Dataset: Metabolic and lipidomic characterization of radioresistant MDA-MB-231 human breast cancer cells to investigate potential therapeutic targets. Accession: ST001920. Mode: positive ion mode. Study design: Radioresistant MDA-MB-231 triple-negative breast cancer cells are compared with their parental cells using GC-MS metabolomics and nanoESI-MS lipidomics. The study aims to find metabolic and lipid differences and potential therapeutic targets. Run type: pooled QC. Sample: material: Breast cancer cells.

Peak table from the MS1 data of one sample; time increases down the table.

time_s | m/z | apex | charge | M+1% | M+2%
81 | 821.2 | 2.4e4 | - | - | -
81 | 985.1 | 2.1e4 | 1 | 94 | -
81 | 704.7 | 2.0e4 | - | - | -
81 | 763.7 | 1.7e4 | - | - | -
81 | 609.6 | 2.6e4 | - | - | -
81 | 814.5 | 2.5e4 | - | - | -
81 | 642.0 | 2.1e4 | - | - | -
81 | 776.4 | 1.9e4 | - | - | -
81 | 628.8 | 1.8e4 | - | - | -
81 | 746.5 | 3.2e4 | - | - | -
81 | 820.6 | 3.0e4 | - | - | -
81 | 774.6 | 2.6e4 | - | - | -
81 | 703.6 | 2.4e4 | - | - | -
81 | 598.4 | 2.3e4 | - | - | -
81 | 744.5 | 2.0e4 | - | - | -
81 | 1169.3 | 2.0e4 | - | - | -
81 | 832.2 | 2.4e4 | - | - | -
81 | 703.5 | 2.3e4 | - | - | -
81 | 796.5 | 2.2e4 | - | - | -
81 | 746.1 | 2.1e4 | - | - | -
81 | 688.3 | 2.0e4 | - | - | -
81 | 1018.9 | 1.7e4 | - | - | -
82 | 564.3 | 2.5e4 | - | - | -
82 | 808.6 | 2.3e4 | 1 | 64 | -
82 | 718.4 | 2.3e4 | - | - | -
82 | 1072.7 | 1.9e4 | - | - | -
82 | 748.4 | 1.8e4 | - | - | -
82 | 625.5 | 1.8e4 | - | - | -
82 | 676.1 | 1.8e4 | - | - | -
82 | 759.4 | 2.9e4 | - | - | -
82 | 734.5 | 2.7e4 | - | - | -
82 | 579.6 | 2.5e4 | - | - | -
82 | 1035.0 | 2.1e4 | - | - | -
82 | 795.6 | 2.1e4 | - | - | -
82 | 798.1 | 1.9e4 | - | - | -
82 | 986.5 | 1.9e4 | - | - | -
82 | 580.1 | 1.9e4 | - | - | -
82 | 703.8 | 2.5e4 | - | - | -
82 | 798.7 | 2.3e4 | - | - | -
82 | 839.5 | 1.8e4 | - | - | -
82 | 825.2 | 1.8e4 | - | - | -
82 | 1033.8 | 1.7e4 | - | - | -
82 | 1009.3 | 3.7e4 | - | - | -
82 | 685.1 | 1.9e4 | - | - | -
82 | 565.2 | 1.9e4 | - | - | -
82 | 664.3 | 1.8e4 | - | - | -
82 | 480.6 | 1.8e4 | - | - | -
82 | 1168.4 | 1.8e4 | - | - | -
82 | 818.3 | 3.3e4 | - | - | -
82 | 815.2 | 2.8e4 | - | - | -
82 | 823.1 | 2.5e4 | - | - | -
82 | 1036.3 | 2.2e4 | - | - | -
82 | 1039.4 | 2.1e4 | - | - | -
82 | 592.9 | 3.0e4 | - | - | -
82 | 606.4 | 2.4e4 | - | - | -
82 | 1034.7 | 2.1e4 | - | - | -
83 | 816.4 | 2.8e4 | - | - | -
83 | 704.5 | 2.3e4 | - | - | -
83 | 784.0 | 2.0e4 | - | - | -
83 | 687.9 | 1.7e4 | - | - | -
83 | 608.3 | 2.8e4 | - | - | -
83 | 508.6 | 2.3e4 | 1 | 51 | -
83 | 1055.9 | 2.0e4 | - | - | -
83 | 985.0 | 1.9e4 | - | - | -
83 | 792.4 | 1.8e4 | - | - | -
83 | 1053.8 | 1.8e4 | - | - | -
83 | 578.1 | 3.2e4 | - | - | -
83 | 598.5 | 2.4e4 | - | - | -
83 | 598.9 | 2.3e4 | - | - | -
83 | 721.5 | 2.2e4 | - | - | -
83 | 600.7 | 1.8e4 | - | - | -
83 | 607.9 | 2.5e4 | - | - | -
83 | 824.9 | 2.2e4 | 1 | 84 | -
83 | 684.0 | 2.2e4 | - | - | -
83 | 834.9 | 2.1e4 | - | - | -
83 | 794.4 | 1.8e4 | - | - | -
83 | 797.4 | 1.7e4 | - | - | -
83 | 782.7 | 3.4e4 | - | - | -
83 | 804.9 | 3.0e4 | - | - | -
83 | 896.3 | 2.9e4 | - | - | -
83 | 624.8 | 2.8e4 | - | - | -
83 | 625.1 | 2.5e4 | - | - | -
83 | 685.2 | 2.3e4 | - | - | -
83 | 826.1 | 2.0e4 | - | - | -
83 | 772.6 | 1.9e4 | - | - | -
83 | 683.8 | 1.8e4 | - | - | -
83 | 719.5 | 1.8e4 | - | - | -
83 | 746.5 | 3.7e4 | - | - | -
83 | 720.6 | 3.4e4 | - | - | -
83 | 732.2 | 2.5e4 | - | - | -
83 | 1042.8 | 2.4e4 | - | - | -
83 | 614.4 | 2.4e4 | - | - | -
83 | 616.1 | 2.2e4 | - | - | -
83 | 641.2 | 2.1e4 | 1 | 63 | -
83 | 774.5 | 1.9e4 | - | - | -
83 | 796.9 | 1.8e4 | - | - | -
83 | 777.5 | 1.8e4 | - | - | -
83 | 776.7 | 1.7e4 | - | - | -
83 | 562.8 | 3.4e4 | - | - | -
83 | 808.7 | 3.3e4 | - | - | -
83 | 592.9 | 3.0e4 | - | - | -
83 | 832.7 | 2.4e4 | - | - | -
83 | 985.2 | 2.4e4 | - | - | -
83 | 811.6 | 2.0e4 | - | - | -
83 | 616.2 | 1.9e4 | - | - | -
83 | 809.3 | 1.8e4 | - | - | -
83 | 791.2 | 1.7e4 | - | - | -
83 | 744.5 | 2.1e4 | - | - | -
84 | 734.6 | 3.3e4 | 1 | 47 | -
84 | 1086.9 | 3.0e4 | 1 | 32 | -
84 | 615.4 | 2.1e4 | - | - | -
84 | 894.7 | 1.8e4 | - | - | -
84 | 504.6 | 1.9e4 | - | - | -
84 | 768.4 | 1.8e4 | - | - | -
84 | 522.6 | 2.5e4 | 1 | 49 | -
84 | 812.6 | 2.3e4 | - | - | -
84 | 757.9 | 2.3e4 | - | - | -
84 | 808.2 | 2.2e4 | - | - | -
84 | 832.0 | 2.2e4 | - | - | -
84 | 593.5 | 2.0e4 | - | - | -
84 | 632.6 | 1.9e4 | - | - | -
84 | 680.1 | 1.8e4 | - | - | -
84 | 932.5 | 1.7e4 | - | - | -
84 | 762.4 | 2.8e4 | - | - | -
84 | 686.0 | 2.4e4 | - | - | -
84 | 821.3 | 2.3e4 | 1 | 47 | -
84 | 707.6 | 2.0e4 | - | - | -
84 | 1033.2 | 2.0e4 | - | - | -
84 | 607.7 | 1.9e4 | - | - | -
84 | 705.2 | 1.9e4 | - | - | -
84 | 537.2 | 1.8e4 | - | - | -
84 | 594.6 | 3.6e4 | - | - | -
84 | 578.3 | 3.4e4 | - | - | -
84 | 816.2 | 2.6e4 | - | - | -
84 | 733.5 | 2.6e4 | - | - | -
84 | 615.0 | 2.5e4 | - | - | -
84 | 984.3 | 1.9e4 | - | - | -
84 | 817.3 | 3.0e4 | - | - | -
84 | 718.5 | 2.3e4 | - | - | -
84 | 627.7 | 1.8e4 | - | - | -
84 | 732.3 | 3.2e4 | - | - | -
84 | 748.4 | 3.1e4 | - | - | -
84 | 564.1 | 2.8e4 | - | - | -
84 | 1014.5 | 2.4e4 | - | - | -
84 | 810.1 | 2.4e4 | - | - | -
84 | 794.3 | 2.1e4 | - | - | -
84 | 1037.8 | 2.0e4 | 1 | 91 | -
84 | 924.7 | 1.9e4 | - | - | -
84 | 811.8 | 1.7e4 | - | - | -
85 | 895.6 | 2.9e4 | - | - | -
85 | 579.3 | 2.6e4 | - | - | -
85 | 595.5 | 2.8e4 | 1 | 55 | -
85 | 626.9 | 2.5e4 | - | - | -
85 | 630.9 | 2.1e4 | 1 | 57 | -
85 | 766.5 | 1.9e4 | - | - | -
85 | 784.9 | 3.7e4 | - | - | -
85 | 610.5 | 3.5e4 | - | - | -
85 | 985.3 | 2.5e4 | - | - | -
85 | 1020.0 | 2.1e4 | - | - | -
85 | 622.5 | 2.0e4 | - | - | -
85 | 1033.8 | 1.9e4 | - | - | -
85 | 806.6 | 2.1e4 | 1 | 67 | -
85 | 590.9 | 1.8e4 | - | - | -
85 | 817.9 | 3.7e4 | - | - | -
85 | 613.0 | 3.5e4 | - | - | -
85 | 1036.5 | 3.2e4 | - | - | -
85 | 480.6 | 2.3e4 | - | - | -
85 | 780.7 | 2.1e4 | - | - | -
85 | 805.4 | 2.0e4 | - | - | -
85 | 896.3 | 1.9e4 | - | - | -
85 | 817.1 | 3.4e4 | - | - | -
85 | 822.9 | 2.5e4 | - | - | -
85 | 1037.1 | 2.1e4 | - | - | -
85 | 840.9 | 2.1e4 | - | - | -
85 | 706.6 | 2.0e4 | 1 | 72 | -
85 | 815.3 | 3.0e4 | - | - | -
85 | 746.6 | 2.8e4 | 1 | 75 | -
85 | 613.0 | 2.6e4 | - | - | -
85 | 810.0 | 2.2e4 | - | - | -
85 | 591.1 | 2.1e4 | - | - | -
85 | 600.9 | 1.8e4 | - | - | -
85 | 1041.6 | 1.8e4 | - | - | -
85 | 782.7 | 2.5e4 | - | - | -
85 | 642.0 | 2.0e4 | - | - | -
85 | 806.2 | 1.8e4 | - | - | -
85 | 645.2 | 1.8e4 | 1 | 66 | -
86 | 734.5 | 3.2e4 | - | - | -
86 | 592.3 | 3.0e4 | - | - | -
86 | 750.4 | 1.8e4 | - | - | -
86 | 1009.4 | 3.5e4 | - | - | -
86 | 1170.4 | 1.8e4 | - | - | -
86 | 759.7 | 3.3e4 | - | - | -
86 | 809.1 | 1.7e4 | - | - | -
86 | 805.1 | 2.6e4 | - | - | -
86 | 985.3 | 2.5e4 | - | - | -
86 | 1037.9 | 2.5e4 | - | - | -
86 | 580.2 | 2.2e4 | 1 | 53 | -
86 | 897.0 | 2.1e4 | 1 | 51 | -
86 | 606.8 | 2.1e4 | - | - | -
86 | 1086.5 | 1.8e4 | 1 | 71 | -
86 | 813.2 | 1.8e4 | - | - | -
86 | 614.2 | 1.8e4 | - | - | -
86 | 623.1 | 1.7e4 | - | - | -
86 | 706.5 | 2.3e4 | - | - | -
86 | 809.5 | 2.3e4 | - | - | -
86 | 796.3 | 2.0e4 | - | - | -
86 | 680.3 | 1.9e4 | - | - | -
86 | 533.2 | 1.8e4 | - | - | -
86 | 792.4 | 1.8e4 | - | - | -
86 | 671.5 | 1.7e4 | - | - | -
86 | 779.2 | 2.0e4 | - | - | -
86 | 943.8 | 1.8e4 | - | - | -
86 | 759.2 | 3.0e4 | - | - | -
86 | 614.4 | 2.2e4 | - | - | -
86 | 842.8 | 2.0e4 | - | - | -
87 | 593.1 | 3.2e4 | - | - | -
87 | 814.9 | 2.8e4 | - | - | -
87 | 1014.4 | 2.6e4 | - | - | -
87 | 768.4 | 2.3e4 | - | - | -
87 | 617.0 | 2.2e4 | - | - | -
87 | 835.0 | 1.8e4 | - | - | -
87 | 790.3 | 2.8e4 | - | - | -
87 | 1036.7 | 2.6e4 | - | - | -
87 | 624.1 | 2.0e4 | - | - | -
87 | 783.9 | 1.9e4 | - | - | -
87 | 485.2 | 1.8e4 | - | - | -
87 | 578.7 | 3.4e4 | - | - | -
87 | 1037.0 | 2.4e4 | - | - | -
87 | 770.4 | 2.0e4 | - | - | -
87 | 809.5 | 1.9e4 | - | - | -
87 | 628.8 | 1.9e4 | - | - | -
87 | 616.5 | 1.9e4 | - | - | -
87 | 792.4 | 1.7e4 | - | - | -
87 | 798.8 | 2.7e4 | - | - | -
87 | 783.4 | 2.6e4 | - | - | -
87 | 986.1 | 2.3e4 | - | - | -
87 | 632.8 | 1.9e4 | - | - | -
87 | 671.1 | 1.9e4 | - | - | -
87 | 625.4 | 1.9e4 | - | - | -
87 | 912.2 | 1.9e4 | - | - | -
87 | 744.4 | 1.8e4 | 1 | 73 | -
87 | 793.6 | 1.8e4 | - | - | -
87 | 508.7 | 3.0e4 | - | - | -
87 | 703.5 | 2.4e4 | - | - | -
87 | 810.6 | 2.0e4 | - | - | -
87 | 808.8 | 2.0e4 | - | - | -
87 | 608.9 | 3.7e4 | - | - | -
87 | 820.6 | 3.0e4 | - | - | -
87 | 703.5 | 2.7e4 | - | - | -
87 | 598.7 | 2.5e4 | - | - | -
87 | 564.2 | 2.3e4 | - | - | -
87 | 563.9 | 2.1e4 | - | - | -
87 | 831.8 | 2.0e4 | - | - | -
87 | 624.9 | 2.3e4 | - | - | -
87 | 747.7 | 2.1e4 | - | - | -
87 | 687.3 | 2.0e4 | - | - | -
88 | 594.3 | 2.5e4 | - | - | -
88 | 834.5 | 2.3e4 | 1 | 76 | -
88 | 811.4 | 2.1e4 | - | - | -
88 | 816.0 | 2.0e4 | - | - | -
88 | 730.5 | 1.8e4 | - | - | -
88 | 1014.6 | 1.8e4 | - | - | -
88 | 826.6 | 1.8e4 | - | - | -
88 | 591.6 | 1.7e4 | - | - | -
88 | 704.5 | 2.6e4 | - | - | -
88 | 833.7 | 2.0e4 | - | - | -
88 | 752.5 | 1.7e4 | - | - | -
88 | 564.9 | 1.7e4 | - | - | -
88 | 718.5 | 2.5e4 | - | - | -
88 | 746.7 | 2.5e4 | - | - | -
88 | 612.1 | 2.4e4 | - | - | -
88 | 783.9 | 2.0e4 | - | - | -
88 | 794.5 | 1.8e4 | - | - | -
88 | 1043.1 | 1.7e4 | - | - | -
88 | 789.7 | 3.6e4 | - | - | -
88 | 733.7 | 2.5e4 | 1 | 72 | -
88 | 894.8 | 2.2e4 | - | - | -
88 | 596.0 | 2.1e4 | - | - | -
88 | 684.7 | 1.9e4 | - | - | -
88 | 686.2 | 1.9e4 | - | - | -
88 | 1044.1 | 2.3e4 | - | - | -
88 | 704.4 | 2.1e4 | - | - | -
88 | 1029.5 | 2.0e4 | - | - | -
88 | 1040.8 | 2.0e4 | - | - | -
88 | 766.4 | 2.0e4 | - | - | -
88 | 1034.4 | 2.4e4 | - | - | -
88 | 623.6 | 1.9e4 | - | - | -
88 | 625.3 | 1.8e4 | - | - | -
88 | 684.3 | 1.7e4 | - | - | -
88 | 1057.6 | 1.7e4 | - | - | -
88 | 772.5 | 1.8e4 | - | - | -
88 | 687.1 | 1.8e4 | - | - | -
88 | 768.5 | 2.8e4 | - | - | -
88 | 595.7 | 2.6e4 | - | - | -
88 | 600.4 | 2.3e4 | 1 | 45 | -
88 | 815.6 | 2.3e4 | - | - | -
88 | 720.0 | 3.0e4 | - | - | -
88 | 816.4 | 2.8e4 | - | - | -
88 | 613.2 | 2.2e4 | - | - | -
88 | 776.6 | 1.9e4 | - | - | -
88 | 752.3 | 1.8e4 | - | - | -
88 | 644.8 | 1.7e4 | - | - | -
89 | 576.6 | 3.0e4 | - | - | -
89 | 806.4 | 2.4e4 | 1 | 52 | -
89 | 531.8 | 2.2e4 | 1 | 51 | -
89 | 629.3 | 1.9e4 | - | - | -
89 | 670.4 | 1.8e4 | - | - | -
89 | 592.7 | 3.5e4 | - | - | -
89 | 577.6 | 2.4e4 | - | - | -
89 | 607.3 | 2.3e4 | - | - | -
89 | 626.1 | 2.2e4 | - | - | -
89 | 706.6 | 2.0e4 | - | - | -
89 | 811.7 | 1.8e4 | - | - | -
89 | 897.0 | 1.7e4 | - | - | -
89 | 746.5 | 3.3e4 | 1 | 56 | -
89 | 808.5 | 2.6e4 | 1 | 67 | -
89 | 822.9 | 2.0e4 | - | - | -
89 | 986.4 | 1.9e4 | - | - | -
89 | 831.5 | 1.9e4 | - | - | -
89 | 944.3 | 1.9e4 | - | - | -
89 | 805.0 | 3.2e4 | - | - | -
89 | 532.2 | 2.9e4 | - | - | -
89 | 1034.9 | 2.4e4 | - | - | -
89 | 721.4 | 2.2e4 | - | - | -
89 | 1014.8 | 1.9e4 | - | - | -
89 | 707.6 | 1.8e4 | - | - | -
89 | 1170.4 | 1.8e4 | - | - | -
89 | 720.9 | 2.5e4 | - | - | -
89 | 828.6 | 2.4e4 | - | - | -
89 | 616.8 | 2.3e4 | - | - | -
89 | 523.4 | 2.1e4 | - | - | -
89 | 537.2 | 2.0e4 | - | - | -
89 | 798.9 | 2.0e4 | - | - | -
89 | 610.6 | 3.4e4 | 1 | 60 | -
89 | 896.2 | 2.5e4 | - | - | -
89 | 796.4 | 2.4e4 | - | - | -
89 | 577.4 | 2.2e4 | - | - | -
89 | 624.5 | 2.2e4 | - | - | -
89 | 823.7 | 2.1e4 | - | - | -
89 | 790.8 | 1.9e4 | - | - | -
89 | 794.5 | 1.9e4 | - | - | -
89 | 687.2 | 1.7e4 | - | - | -
89 | 774.7 | 2.5e4 | - | - | -
89 | 625.7 | 2.0e4 | - | - | -
89 | 1168.5 | 1.9e4 | - | - | -
89 | 834.6 | 2.6e4 | 1 | 79 | -
89 | 985.4 | 2.3e4 | - | - | -
89 | 813.2 | 1.8e4 | - | - | -
90 | 895.9 | 2.5e4 | - | - | -
90 | 790.5 | 2.4e4 | - | - | -
90 | 642.1 | 2.3e4 | - | - | -
90 | 1034.0 | 2.2e4 | - | - | -
90 | 614.5 | 2.0e4 | - | - | -
90 | 759.7 | 3.7e4 | - | - | -
90 | 1009.8 | 2.6e4 | - | - | -
90 | 790.4 | 2.4e4 | - | - | -
90 | 703.7 | 1.9e4 | - | - | -
90 | 768.6 | 2.6e4 | - | - | -
90 | 1169.4 | 2.4e4 | - | - | -
90 | 798.2 | 2.2e4 | - | - | -
90 | 633.1 | 1.7e4 | - | - | -
90 | 1014.2 | 2.9e4 | 1 | 51 | -
90 | 834.1 | 2.5e4 | - | - | -
90 | 721.3 | 2.3e4 | - | - | -
90 | 795.4 | 2.1e4 | - | - | -
90 | 792.6 | 2.1e4 | - | - | -
90 | 718.5 | 1.9e4 | - | - | -
90 | 686.0 | 1.8e4 | - | - | -
90 | 825.9 | 1.8e4 | 1 | 74 | -
90 | 576.6 | 3.5e4 | - | - | -
90 | 817.0 | 3.5e4 | - | - | -
90 | 746.4 | 3.2e4 | - | - | -
90 | 613.0 | 2.8e4 | - | - | -
90 | 773.1 | 2.2e4 | - | - | -
90 | 985.9 | 2.1e4 | - | - | -
90 | 533.2 | 1.8e4 | - | - | -
90 | 719.4 | 1.8e4 | - | - | -
90 | 763.1 | 1.8e4 | 1 | 54 | -
90 | 825.2 | 1.7e4 | - | - | -
90 | 805.8 | 2.0e4 | - | - | -
90 | 943.9 | 1.7e4 | - | - | -
90 | 1009.5 | 3.4e4 | - | - | -
90 | 508.6 | 3.0e4 | - | - | -
90 | 676.1 | 2.4e4 | - | - | -
90 | 590.6 | 2.0e4 | - | - | -
90 | 836.6 | 2.0e4 | - | - | -
90 | 563.8 | 1.9e4 | - | - | -
90 | 986.5 | 1.8e4 | 1 | 80 | -
90 | 627.8 | 1.8e4 | - | - | -
90 | 811.4 | 2.2e4 | - | - | -
90 | 835.2 | 1.8e4 | - | - | -
90 | 1015.6 | 1.8e4 | - | - | -
91 | 579.3 | 3.4e4 | - | - | -
91 | 768.4 | 2.8e4 | - | - | -
91 | 775.2 | 2.1e4 | - | - | -
91 | 748.4 | 1.9e4 | - | - | -
91 | 481.4 | 1.9e4 | - | - | -
91 | 777.1 | 1.9e4 | - | - | -
91 | 831.0 | 1.7e4 | - | - | -
91 | 799.8 | 3.1e4 | - | - | -
